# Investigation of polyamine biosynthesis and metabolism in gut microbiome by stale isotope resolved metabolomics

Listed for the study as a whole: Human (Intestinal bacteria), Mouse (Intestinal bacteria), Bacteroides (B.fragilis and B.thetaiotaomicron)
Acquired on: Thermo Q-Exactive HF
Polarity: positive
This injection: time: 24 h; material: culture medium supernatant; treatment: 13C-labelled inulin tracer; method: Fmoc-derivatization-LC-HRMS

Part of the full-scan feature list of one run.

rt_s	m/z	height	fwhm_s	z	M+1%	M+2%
342	79.0548	1.9e6	10	-	-	-
342	349.1904	5.5e5	9	1	31	-
343	83.0860	6.6e5	4	-	-	-
344	160.0788	6.9e5	6	1	19	-
344	266.0875	1.3e6	6	1	21	11
344	137.1323	9.6e5	69	-	-	-
344	285.0324	6.8e5	5	-	-	-
344	268.0941	4.4e5	6	1	22	17
345	81.0704	2.4e6	10	-	-	-
345	101.0964	1.4e6	2	-	-	-
345	149.0447	5.6e5	4	-	-	-
346	79.0548	1.9e6	6	-	-	-
346	150.0265	1.1e6	135	-	-	-
346	85.0653	1.0e6	14	-	-	-
346	95.0859	6.8e5	67	-	-	-
346	83.0860	6.4e5	2	-	-	-
346	97.1015	6.2e5	151	-	-	-
346	87.0445	6.0e5	3	-	-	-
346	364.2013	7.1e5	5	1	25	-
346	135.0803	6.3e5	15	1	12	-
346	409.3054	5.8e5	5	1	20	-
346	327.1432	4.5e5	6	1	21	-
347	372.2011	6.7e5	5	-	-	-
347	149.0447	5.1e5	1	-	-	-
347	130.1541	1.1e6	9	-	-	-
347	130.1227	5.7e5	10	1	6	-
347	285.0753	5.5e5	5	-	-	-
348	115.1119	1.2e6	76	-	-	-
348	149.0447	5.5e5	4	-	-	-
348	135.1166	1.2e6	117	-	-	-
348	87.0809	8.5e5	28	-	-	-
348	184.1150	1.2e6	6	1	11	-
348	130.1545	9.2e5	8	-	-	-
349	195.0802	1.8e6	5	-	-	-
349	81.0704	2.3e6	6	-	-	-
349	136.0214	1.8e6	7	-	-	-
349	282.1233	9.0e5	5	1	15	-
350	157.0858	5.1e5	5	-	-	-
350	97.0651	5.1e5	15	-	-	-
351	165.0697	6.1e5	6	-	-	-
